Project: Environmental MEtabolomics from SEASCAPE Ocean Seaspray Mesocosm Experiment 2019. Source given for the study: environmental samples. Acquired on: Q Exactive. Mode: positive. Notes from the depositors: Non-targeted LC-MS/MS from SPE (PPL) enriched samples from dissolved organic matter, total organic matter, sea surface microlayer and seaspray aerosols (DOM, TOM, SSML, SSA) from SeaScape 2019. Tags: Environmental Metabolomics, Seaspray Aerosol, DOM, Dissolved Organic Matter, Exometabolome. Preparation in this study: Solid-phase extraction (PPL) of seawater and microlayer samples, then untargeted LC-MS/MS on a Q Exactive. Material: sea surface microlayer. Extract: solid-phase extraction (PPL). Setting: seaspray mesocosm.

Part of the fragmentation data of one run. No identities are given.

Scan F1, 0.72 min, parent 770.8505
226.951 100
158.964 47
90.976 23

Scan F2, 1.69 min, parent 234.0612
234.061 100
179.970 2
161.961 7
159.981 5
153.956 12
141.971 4
135.945 14
125.960 3
108.957 3
90.947 3

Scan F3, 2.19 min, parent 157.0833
157.083 100
151.959 4
144.966 9
142.078 8
133.973 3
133.949 6
129.069 5
126.954 5
113.022 5
97.064 2

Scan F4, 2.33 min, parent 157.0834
157.083 100
151.960 3
144.966 7
142.077 6
133.975 3
133.950 4
129.070 5
126.956 5
113.023 6
53.939 3

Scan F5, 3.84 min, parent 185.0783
185.078 100
169.817 2
169.802 2
157.102 6
157.065 2
143.086 4
143.053 3
129.070 4
128.062 2
61.929 2

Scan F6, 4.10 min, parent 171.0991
171.099 100
156.093 5
152.022 3
143.086 8
128.966 2
128.061 4
124.009 2
111.043 3
89.070 4
86.904 2

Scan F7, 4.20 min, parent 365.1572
365.156 100
347.166 73
347.121 8
321.118 11
311.093 6
301.107 9
287.064 18
265.107 9
123.078 8
122.070 13

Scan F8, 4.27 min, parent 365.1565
365.161 100
347.166 66
347.120 20
329.077 13
301.117 9
301.081 10
287.066 12
265.111 7
231.056 6
122.070 11

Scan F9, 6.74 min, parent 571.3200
571.319 100
570.316 14

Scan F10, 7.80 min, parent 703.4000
703.396 100
582.528 1
337.027 1
313.912 1
239.271 1
193.827 1
120.868 1
114.033 1
104.028 1
68.059 1

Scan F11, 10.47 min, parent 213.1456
213.145 100
186.128 2
185.095 2
185.071 1
171.116 2
169.100 2
157.101 2
153.091 2
135.080 1
129.070 1

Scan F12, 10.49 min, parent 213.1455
213.144 100
198.103 2
185.094 4
181.085 2
180.074 2
171.114 4
171.079 3
157.099 3
153.090 3
97.064 2
